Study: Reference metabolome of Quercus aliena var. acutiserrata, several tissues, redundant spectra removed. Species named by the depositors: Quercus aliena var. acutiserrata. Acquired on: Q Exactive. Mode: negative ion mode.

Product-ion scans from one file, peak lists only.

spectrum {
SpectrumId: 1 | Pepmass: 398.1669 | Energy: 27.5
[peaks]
- 135.0456 / 1%
- 61.9883 / 100%
}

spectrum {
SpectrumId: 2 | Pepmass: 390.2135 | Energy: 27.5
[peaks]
- 145.0299 / 2%
- 61.9883 / 100%
- 59.0138 / 1%
}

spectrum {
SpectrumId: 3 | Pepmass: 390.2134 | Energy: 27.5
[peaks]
- 145.0301 / 1%
- 61.9883 / 100%
- 59.0138 / 3%
}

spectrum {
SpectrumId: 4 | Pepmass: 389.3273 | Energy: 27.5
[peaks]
- 329.3072 / 1%
- 61.9883 / 7%
- 60.0171 / 1%
- 59.0138 / 100%
}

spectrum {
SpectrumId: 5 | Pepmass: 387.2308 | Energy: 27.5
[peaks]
- 189.1553 / 24%
- 165.0915 / 25%
- 61.9882 / 100%
- 59.0137 / 52%
}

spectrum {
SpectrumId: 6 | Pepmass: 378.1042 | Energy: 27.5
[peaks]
- 61.9883 / 100%
}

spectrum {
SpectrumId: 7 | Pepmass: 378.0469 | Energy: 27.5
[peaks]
- 315.0511 / 8%
- 302.0393 / 3%
- 301.0347 / 5%
- 300.0274 / 6%
- 163.0409 / 1%
- 151.0041 / 3%
- 146.0334 / 4%
- 145.0298 / 12%
- 119.0508 / 2%
- 118.0383 / 1%
- 117.0350 / 3%
- 107.0141 / 1%
- 61.9883 / 100%
- 59.0138 / 16%
}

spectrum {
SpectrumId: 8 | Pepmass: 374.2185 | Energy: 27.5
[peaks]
- 230.0905 / 1%
- 100.1004 / 1%
- 61.9883 / 100%
- 59.0138 / 9%
}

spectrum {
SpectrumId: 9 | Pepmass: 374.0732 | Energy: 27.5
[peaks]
- 311.0763 / 1%
- 189.0559 / 5%
- 61.9883 / 100%
}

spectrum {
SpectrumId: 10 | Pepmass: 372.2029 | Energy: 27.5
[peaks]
- 309.4684 / 1%
- 142.7464 / 1%
- 71.5062 / 2%
- 61.9883 / 100%
- 59.0137 / 4%
}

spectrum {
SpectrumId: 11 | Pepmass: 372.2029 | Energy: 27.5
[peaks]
- 61.9883 / 100%
- 59.0137 / 2%
}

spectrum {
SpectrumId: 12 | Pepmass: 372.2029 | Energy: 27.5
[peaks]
- 61.9883 / 100%
- 59.0139 / 3%
}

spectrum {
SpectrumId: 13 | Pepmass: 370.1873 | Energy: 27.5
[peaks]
- 121.0301 / 2%
- 61.9883 / 100%
- 59.0136 / 2%
}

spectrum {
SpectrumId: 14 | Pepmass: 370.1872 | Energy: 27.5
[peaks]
- 178.0275 / 1%
- 121.0294 / 3%
- 61.9883 / 100%
- 59.0138 / 2%
}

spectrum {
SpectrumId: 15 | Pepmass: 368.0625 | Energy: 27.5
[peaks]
- 305.0667 / 6%
- 125.0248 / 3%
- 61.9883 / 100%
}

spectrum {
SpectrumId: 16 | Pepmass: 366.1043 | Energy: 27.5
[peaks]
- 174.0175 / 1%
- 153.0562 / 1%
- 61.9883 / 100%
- 59.0138 / 1%
}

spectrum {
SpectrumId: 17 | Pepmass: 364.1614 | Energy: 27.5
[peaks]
- 69.4820 / 2%
- 61.9883 / 100%
- 59.0138 / 1%
}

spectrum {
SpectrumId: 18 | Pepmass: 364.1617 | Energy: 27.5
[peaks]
- 69.4892 / 3%
- 61.9883 / 100%
- 59.0137 / 2%
}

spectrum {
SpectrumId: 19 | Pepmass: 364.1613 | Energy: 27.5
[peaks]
- 61.9883 / 100%
}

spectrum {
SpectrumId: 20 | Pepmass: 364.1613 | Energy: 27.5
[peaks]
- 61.9883 / 100%
- 59.0138 / 1%
}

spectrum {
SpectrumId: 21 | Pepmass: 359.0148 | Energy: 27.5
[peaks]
- 359.0160 / 13%
- 317.0062 / 6%
- 299.0112 / 3%
- 274.9959 / 3%
- 218.0065 / 4%
- 217.0031 / 100%
- 202.0275 / 2%
- 201.0257 / 26%
- 174.9928 / 21%
- 159.0152 / 2%
- 156.9996 / 6%
- 114.9888 / 3%
- 61.9883 / 4%
- 59.0138 / 85%
}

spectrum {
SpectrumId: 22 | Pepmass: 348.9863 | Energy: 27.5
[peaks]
- 207.9758 / 5%
- 206.9746 / 57%
- 205.9974 / 5%
- 205.0017 / 3%
- 204.0003 / 1%
- 162.9850 / 2%
- 61.9883 / 100%
}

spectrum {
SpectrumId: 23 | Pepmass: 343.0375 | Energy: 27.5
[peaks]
- 343.0373 / 3%
- 202.0273 / 9%
- 201.0257 / 100%
- 159.0151 / 5%
- 157.0358 / 5%
- 69.9806 / 1%
- 59.0138 / 83%
}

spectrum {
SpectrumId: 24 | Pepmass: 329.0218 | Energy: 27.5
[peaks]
- 329.0212 / 5%
- 202.0273 / 2%
- 201.0257 / 16%
- 188.0052 / 14%
- 187.0101 / 100%
- 170.9785 / 3%
- 168.9999 / 4%
- 160.0167 / 5%
- 159.0152 / 63%
- 126.9890 / 1%
- 117.0046 / 5%
- 115.0251 / 1%
- 61.9883 / 2%
- 59.0138 / 42%
}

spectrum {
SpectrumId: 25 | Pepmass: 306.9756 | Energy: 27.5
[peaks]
- 306.9756 / 18%
- 207.9761 / 1%
- 206.9745 / 18%
- 178.9508 / 4%
- 165.9650 / 4%
- 164.9641 / 48%
- 163.9869 / 4%
- 162.9912 / 2%
- 161.9894 / 2%
- 136.9404 / 5%
- 96.9603 / 3%
- 78.9592 / 2%
- 61.9883 / 100%
- 59.0136 / 2%
}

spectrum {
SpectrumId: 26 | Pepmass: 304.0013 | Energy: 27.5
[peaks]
- 304.0003 / 16%
- 204.0003 / 5%
- 162.9904 / 1%
- 161.9897 / 22%
- 161.0121 / 2%
- 160.0163 / 1%
- 61.9883 / 100%
- 59.0138 / 4%
}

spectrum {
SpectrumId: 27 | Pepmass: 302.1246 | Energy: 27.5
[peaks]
- 285.1241 / 1%
- 70.0514 / 1%
- 61.9883 / 100%
- 59.0138 / 4%
}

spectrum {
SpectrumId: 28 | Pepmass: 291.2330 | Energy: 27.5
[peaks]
- 291.2329 / 100%
- 248.0286 / 1%
- 247.0246 / 13%
- 219.0292 / 1%
- 212.0557 / 1%
- 191.0347 / 1%
- 175.0399 / 1%
- 162.8391 / 1%
- 109.0649 / 1%
- 61.9883 / 6%
- 59.0137 / 1%
}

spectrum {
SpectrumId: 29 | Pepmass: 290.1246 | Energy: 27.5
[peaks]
- 247.0245 / 6%
- 70.8937 / 1%
- 70.8900 / 1%
- 61.9883 / 100%
}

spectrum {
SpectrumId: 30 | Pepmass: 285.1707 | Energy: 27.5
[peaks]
- 60.0172 / 2%
- 59.0138 / 100%
}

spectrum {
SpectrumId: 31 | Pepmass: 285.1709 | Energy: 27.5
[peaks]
- 59.0138 / 100%
}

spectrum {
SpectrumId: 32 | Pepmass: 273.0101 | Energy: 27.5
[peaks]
- 254.9994 / 1%
- 211.0105 / 2%
- 183.0155 / 4%
- 170.0008 / 10%
- 168.9995 / 100%
- 159.0150 / 1%
- 141.9759 / 2%
- 127.9899 / 3%
- 126.9890 / 32%
- 126.0109 / 2%
- 125.0097 / 22%
- 110.9854 / 1%
- 87.0088 / 2%
- 78.9591 / 2%
}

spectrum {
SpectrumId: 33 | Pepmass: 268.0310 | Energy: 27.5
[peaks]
- 71.0139 / 1%
- 61.9883 / 100%
- 59.0139 / 2%
}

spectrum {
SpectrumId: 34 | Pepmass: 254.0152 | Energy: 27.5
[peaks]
- 61.9883 / 100%
- 59.0138 / 2%
}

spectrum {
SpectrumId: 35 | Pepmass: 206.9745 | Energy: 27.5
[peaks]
- 206.9746 / 10%
- 192.0428 / 1%
- 177.0195 / 1%
- 162.9851 / 1%
- 61.9883 / 100%
- 59.0138 / 2%
}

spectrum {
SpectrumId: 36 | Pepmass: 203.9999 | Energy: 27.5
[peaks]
- 61.9883 / 100%
- 60.0171 / 2%
- 59.0138 / 5%
}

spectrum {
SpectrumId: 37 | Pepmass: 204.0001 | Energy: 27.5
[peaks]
- 61.9883 / 100%
- 60.0172 / 2%
- 59.0138 / 6%
}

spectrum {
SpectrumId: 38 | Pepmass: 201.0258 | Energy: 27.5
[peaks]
- 201.0256 / 16%
- 159.0153 / 4%
- 157.0358 / 4%
- 60.0171 / 1%
- 59.0138 / 100%
}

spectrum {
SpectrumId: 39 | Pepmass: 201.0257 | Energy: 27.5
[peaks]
- 201.0255 / 17%
- 159.0152 / 3%
- 157.0358 / 4%
- 60.0172 / 1%
- 59.0138 / 100%
}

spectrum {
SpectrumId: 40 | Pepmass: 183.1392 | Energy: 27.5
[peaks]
- 183.1392 / 100%
}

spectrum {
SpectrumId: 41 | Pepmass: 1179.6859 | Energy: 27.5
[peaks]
- 518.3199 / 18%
- 517.3163 / 100%
- 499.3064 / 5%
- 455.3165 / 5%
- 438.3090 / 1%
- 437.3060 / 7%
}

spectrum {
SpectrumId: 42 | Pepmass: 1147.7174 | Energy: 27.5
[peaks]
- 675.3610 / 2%
- 472.3513 / 11%
- 471.3480 / 100%
- 415.1456 / 2%
- 407.3321 / 4%
- 397.1351 / 8%
- 277.2174 / 2%
}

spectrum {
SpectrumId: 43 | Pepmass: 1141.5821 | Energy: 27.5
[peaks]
- 680.3751 / 23%
- 679.3719 / 100%
- 559.3272 / 2%
- 518.3201 / 5%
- 517.3167 / 26%
- 499.3063 / 4%
- 473.3263 / 1%
- 456.3196 / 1%
- 455.3166 / 6%
- 438.3095 / 1%
- 437.3060 / 7%
- 419.2943 / 1%
}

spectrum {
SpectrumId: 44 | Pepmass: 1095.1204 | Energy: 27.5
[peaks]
- 1095.1211 / 14%
- 794.1164 / 17%
- 793.1130 / 69%
- 749.1238 / 64%
- 703.0799 / 13%
- 659.0892 / 22%
- 455.0252 / 16%
- 327.0146 / 18%
- 312.9996 / 13%
- 300.9991 / 100%
- 275.0190 / 15%
- 249.0396 / 22%
- 231.0298 / 17%
- 229.0141 / 14%
}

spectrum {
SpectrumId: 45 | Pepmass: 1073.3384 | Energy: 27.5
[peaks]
- 596.2645 / 4%
- 595.2607 / 19%
- 478.0703 / 11%
- 477.0672 / 83%
- 302.0385 / 9%
- 301.0352 / 100%
- 255.0298 / 6%
- 245.0454 / 4%
- 178.9987 / 15%
- 163.0040 / 5%
- 151.0039 / 31%
- 121.0296 / 6%
- 109.0296 / 3%
- 107.0140 / 8%
}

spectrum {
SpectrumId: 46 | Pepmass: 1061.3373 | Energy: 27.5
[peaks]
- 584.2642 / 3%
- 583.2609 / 18%
- 478.0705 / 10%
- 477.0672 / 83%
- 302.0386 / 9%
- 301.0352 / 100%
- 255.0298 / 5%
- 245.0452 / 4%
- 178.9987 / 16%
- 163.0039 / 5%
- 151.0038 / 31%
- 121.0296 / 7%
- 109.0297 / 3%
- 107.0140 / 8%
}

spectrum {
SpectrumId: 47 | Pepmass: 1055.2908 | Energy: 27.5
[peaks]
- 528.1440 / 10%
- 527.1401 / 100%
- 479.1195 / 24%
- 313.0565 / 15%
- 285.0616 / 5%
- 183.0300 / 4%
- 169.0144 / 32%
- 168.0067 / 5%
- 165.0559 / 5%
- 151.0039 / 5%
- 150.0325 / 9%
- 125.0247 / 21%
- 123.0090 / 7%
- 107.0141 / 4%
}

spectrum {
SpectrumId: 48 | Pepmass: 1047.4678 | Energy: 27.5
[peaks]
- 538.2581 / 16%
- 537.2548 / 100%
- 509.2093 / 2%
- 267.1084 / 6%
- 227.1290 / 12%
- 225.1496 / 3%
- 209.1183 / 3%
- 179.0713 / 3%
- 161.0457 / 3%
- 113.0247 / 3%
- 105.0559 / 2%
- 101.0246 / 5%
- 85.0296 / 3%
- 73.0295 / 2%
}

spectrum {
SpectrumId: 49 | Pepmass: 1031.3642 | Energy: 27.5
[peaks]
- 568.2697 / 17%
- 567.2662 / 100%
- 463.0872 / 5%
- 301.0343 / 5%
- 300.0274 / 9%
- 297.1190 / 5%
- 271.0242 / 6%
- 255.0296 / 3%
- 227.1289 / 12%
- 135.0665 / 5%
- 113.0246 / 3%
- 101.0246 / 5%
- 89.0245 / 4%
- 85.0296 / 3%
}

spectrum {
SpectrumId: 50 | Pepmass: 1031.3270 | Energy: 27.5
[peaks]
- 553.2501 / 6%
- 478.0705 / 11%
- 477.0671 / 80%
- 302.0387 / 10%
- 301.0352 / 100%
- 283.0245 / 3%
- 255.0297 / 5%
- 245.0454 / 3%
- 178.9987 / 15%
- 163.0039 / 4%
- 151.0039 / 30%
- 121.0297 / 7%
- 109.0297 / 3%
- 107.0140 / 7%
}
